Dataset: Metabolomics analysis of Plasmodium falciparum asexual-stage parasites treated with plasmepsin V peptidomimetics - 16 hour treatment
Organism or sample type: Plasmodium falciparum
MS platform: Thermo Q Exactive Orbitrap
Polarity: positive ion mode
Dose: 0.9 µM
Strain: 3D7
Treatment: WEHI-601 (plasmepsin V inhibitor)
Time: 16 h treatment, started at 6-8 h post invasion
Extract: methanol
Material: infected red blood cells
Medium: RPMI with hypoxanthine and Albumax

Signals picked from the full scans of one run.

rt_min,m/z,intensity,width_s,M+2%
27.52,167.034,8.9e4,9,-
27.52,412.795,7.5e4,7,-
27.52,357.282,7.2e4,45,-
27.52,262.237,5.3e4,12,-
27.54,221.117,7.9e4,11,-
27.54,382.779,4.6e4,6,-
27.54,503.297,4.6e4,5,-
27.54,265.179,4.2e4,12,-
27.54,330.007,3.9e4,5,-
27.55,526.373,1.8e5,9,-
27.55,244.190,5.7e4,9,-
27.57,179.106,1.8e5,241,-
27.57,362.788,1.1e5,11,-
27.57,674.835,8.0e4,11,-
27.57,328.011,7.4e4,10,-
27.57,579.864,7.1e4,16,-
27.57,144.138,6.9e4,10,-
27.57,224.100,5.8e4,4,-
27.58,272.258,9.6e4,16,-
27.58,332.279,6.1e4,5,-
27.58,273.236,6.0e4,8,-
27.60,227.213,1.3e5,8,-
27.60,242.175,1.3e5,13,-
27.60,610.863,1.2e5,26,-
27.60,449.911,1.1e5,7,-
27.60,290.186,1.1e5,8,-
27.60,209.190,1.0e5,14,-
27.60,227.131,1.0e5,5,-
27.60,251.164,1.0e5,97,-
27.60,191.179,9.7e4,8,-
27.60,284.222,9.6e4,6,-
27.60,428.890,8.9e4,7,-
27.60,288.253,8.6e4,9,-
27.60,240.159,8.1e4,10,-
27.60,150.026,7.8e4,11,-
27.60,413.789,7.7e4,6,-
27.60,231.251,4.8e4,7,-
27.60,371.264,4.4e4,7,-
27.60,159.112,3.7e4,5,-
27.62,446.845,2.3e5,12,-
